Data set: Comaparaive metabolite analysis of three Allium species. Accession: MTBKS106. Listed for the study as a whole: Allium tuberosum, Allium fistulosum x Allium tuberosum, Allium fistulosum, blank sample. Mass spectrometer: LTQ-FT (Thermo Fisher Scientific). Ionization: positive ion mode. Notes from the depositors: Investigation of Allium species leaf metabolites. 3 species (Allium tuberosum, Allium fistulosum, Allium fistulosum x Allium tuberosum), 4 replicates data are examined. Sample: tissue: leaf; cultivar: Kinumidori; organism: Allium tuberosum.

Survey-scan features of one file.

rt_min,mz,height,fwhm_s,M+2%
6.69,503.070,7.0e4,5,-
6.69,330.139,5.8e4,11,-
6.72,249.206,7.4e4,19,-
6.72,295.102,2.9e4,11,-
6.72,294.264,2.6e4,18,-
6.72,480.157,2.5e4,13,-
6.72,1139.651,1.7e4,17,-
6.74,463.130,8.0e4,12,-
6.74,543.133,2.5e4,10,-
6.77,195.088,3.3e4,13,-
6.77,611.287,2.7e4,9,-
6.77,265.972,2.1e4,6,-
6.77,610.295,1.8e4,9,-
6.80,389.112,6.1e4,38,-
6.80,270.118,4.3e4,9,-
6.80,487.069,2.9e4,8,-
6.80,1027.383,2.8e4,9,-
6.80,540.612,2.6e4,11,-
6.82,225.060,4.8e4,9,-
6.82,377.041,3.3e4,23,-
6.82,364.047,3.0e4,8,-
6.82,308.006,2.7e4,9,-
6.82,508.188,2.6e4,11,-
6.85,426.033,2.2e4,9,-
6.92,376.032,3.5e4,12,-
6.94,664.115,9.7e4,8,-
6.94,379.038,7.0e4,35,-
7.00,239.112,8.6e4,8,-
7.00,366.285,7.7e4,10,-
7.05,378.039,2.0e4,56,-
7.10,222.061,1.1e5,6,-
7.13,434.001,2.7e4,14,-
7.13,826.264,2.4e4,12,-
7.15,667.006,8.0e4,12,-
7.15,242.990,7.8e4,12,-
7.15,462.980,5.6e4,14,-
7.18,341.006,5.9e4,17,-
7.18,447.016,4.7e4,14,-
7.18,236.184,3.2e4,43,-
7.18,345.985,3.1e4,11,-
7.23,222.061,8.8e4,6,-
7.23,315.093,3.4e4,94,-
7.26,242.991,5.0e4,6,-
7.26,912.927,2.0e4,11,-
7.29,650.220,3.4e4,16,-
7.29,1495.693,1.9e4,8,-
7.34,508.188,3.1e4,16,-
7.34,390.111,2.0e4,34,-
7.37,195.087,2.7e4,24,-
7.39,294.264,3.8e4,41,-
7.42,249.206,7.0e4,32,-
7.42,391.284,3.0e4,95,-
7.42,224.012,2.6e4,24,-
7.42,810.373,2.4e4,27,-
7.42,610.210,2.0e4,8,-
7.44,609.290,4.5e4,19,-
7.44,666.243,3.1e4,27,-
7.47,811.917,3.0e4,40,-
7.47,540.945,2.2e4,16,-
7.50,271.001,2.1e4,10,-
7.50,810.933,1.6e4,21,-
7.53,266.232,2.8e4,29,-
7.53,611.167,2.0e4,42,-
7.56,377.041,3.4e4,142,-
7.56,178.053,2.5e4,26,-
7.58,480.157,3.3e4,33,-
7.58,554.175,2.7e4,21,-
7.61,329.007,9.4e4,55,-
7.61,230.990,8.5e4,5,-
7.61,455.048,2.1e4,13,-
7.64,210.061,8.0e4,7,-
7.64,874.938,2.2e4,23,-
7.66,907.431,2.5e4,10,-
7.66,647.026,2.2e4,21,-
7.69,500.048,2.9e4,30,-
7.69,381.035,1.8e4,39,-
7.69,404.035,1.8e4,7,-
7.72,439.984,6.0e4,16,-
7.72,234.061,2.2e4,8,-
7.72,480.007,1.9e4,31,-
7.72,438.967,1.8e4,46,-
7.72,625.276,1.5e4,28,-
7.75,599.058,3.9e4,30,-
7.75,786.142,3.7e4,28,-
7.75,601.046,3.1e4,39,-
7.75,822.026,2.9e4,31,-
7.75,683.919,1.9e4,21,-
7.75,324.207,1.7e4,23,-
7.77,249.206,7.0e4,23,-
7.77,700.061,6.2e4,26,-
7.77,796.576,2.9e4,20,-
7.77,1014.054,2.6e4,26,-
7.77,822.991,1.5e4,18,-
7.80,630.000,1.0e5,38,-
7.80,875.947,7.0e4,36,-
7.80,409.019,4.7e4,52,-
7.80,436.985,3.8e4,47,-
7.80,1066.965,2.7e4,20,-
7.80,596.062,2.5e4,18,-
7.80,437.983,2.3e4,41,-
7.80,198.185,2.0e4,48,-
7.80,1103.701,2.0e4,81,-
7.80,437.964,1.7e4,35,-
7.80,605.051,1.7e4,18,-
7.80,287.980,1.7e4,15,-
7.83,1206.082,8.4e4,26,-
7.83,423.017,8.1e4,39,-
7.83,1067.973,3.5e4,33,-
7.83,516.068,1.8e4,31,-
7.83,435.977,1.8e4,42,-
7.86,230.991,9.7e4,7,-
7.86,402.088,8.2e4,33,-
7.86,604.048,8.1e4,28,-
7.86,1101.695,6.1e4,121,-
7.86,796.075,4.7e4,26,-
7.86,385.061,3.5e4,26,-
7.86,619.057,2.7e4,41,-
7.86,604.039,2.1e4,15,-
7.86,594.115,1.8e4,16,-
7.86,1206.042,1.6e4,28,-
7.86,822.040,1.6e4,33,-
7.86,287.221,1.5e4,18,-
7.88,612.082,3.4e4,33,-
7.88,708.095,3.1e4,23,-
7.88,892.089,2.8e4,18,-
7.88,178.053,2.5e4,13,-
7.91,508.035,2.7e4,28,-
7.91,876.950,2.1e4,26,-
7.94,629.013,2.8e4,26,-
7.94,437.979,2.8e4,39,-
7.97,906.429,4.7e4,82,-
7.97,631.019,3.2e4,20,-
7.97,801.308,2.7e4,31,-
7.97,404.035,2.3e4,31,-
7.97,708.597,1.7e4,18,-
7.97,438.991,1.6e4,34,-
7.97,618.036,1.4e4,32,-
7.99,439.984,6.0e4,25,-
7.99,193.034,2.7e4,23,-
7.99,438.971,2.4e4,36,-
8.02,230.991,9.4e4,7,-
8.02,839.103,2.4e4,34,-
8.05,234.061,4.0e4,30,-
8.05,521.034,2.1e4,46,-
8.08,370.080,3.4e4,44,-
8.08,876.952,2.2e4,13,-
8.08,440.984,1.9e4,36,-
8.10,195.088,2.4e4,26,-
8.10,204.087,2.0e4,15,-
8.13,249.206,6.9e4,29,-
8.13,1002.944,1.6e4,28,-
8.16,210.061,7.4e4,8,-
8.19,235.181,8.8e4,8,-
8.19,619.045,3.5e4,34,-
8.19,308.000,1.5e4,24,-
8.21,647.075,9.9e4,57,-
8.21,376.042,2.2e4,19,-
8.24,230.991,7.1e4,11,-
8.24,178.053,5.2e4,16,-
8.24,646.067,2.7e4,62,-
8.24,193.034,2.2e4,21,-
8.29,287.980,2.6e4,37,-
8.32,906.930,4.1e4,80,-
8.32,810.380,1.6e4,14,-
8.34,249.207,4.9e4,10,-
8.37,810.399,2.4e4,18,-
8.37,287.222,1.5e4,50,-
8.40,537.149,4.4e4,319,-
8.40,615.019,1.6e4,11,-
8.42,455.048,2.8e4,51,-
8.45,380.975,3.2e4,16,-
8.45,198.185,1.5e4,35,-
8.48,379.967,3.3e4,16,-
8.48,508.188,1.7e4,107,-
8.51,178.053,6.2e4,13,-
8.54,611.168,1.6e4,224,-
8.56,409.019,2.2e4,32,-
8.56,378.039,1.9e4,115,-
8.59,178.053,5.8e4,15,-
8.59,540.612,1.7e4,12,-
8.59,622.593,1.4e4,33,-
8.61,210.060,2.9e4,10,-
8.61,609.299,1.9e4,269,-
8.72,329.007,7.4e4,27,-
8.72,1119.724,1.4e4,127,-
8.75,391.284,2.5e4,131,-
8.81,333.985,4.1e4,84,-
8.83,266.232,3.1e4,105,-
8.86,380.032,6.7e4,9,-
8.92,249.206,5.1e4,51,-
8.92,210.061,2.3e4,14,-
8.95,224.012,1.9e4,27,-
9.01,376.042,2.3e4,11,-
9.04,810.433,2.1e4,37,-
9.09,235.181,9.6e4,7,-
9.09,210.061,1.6e4,19,-
9.15,235.180,1.1e5,16,-
9.15,480.157,2.7e4,127,-
9.18,465.127,1.6e4,33,-
9.18,332.978,1.5e4,53,-
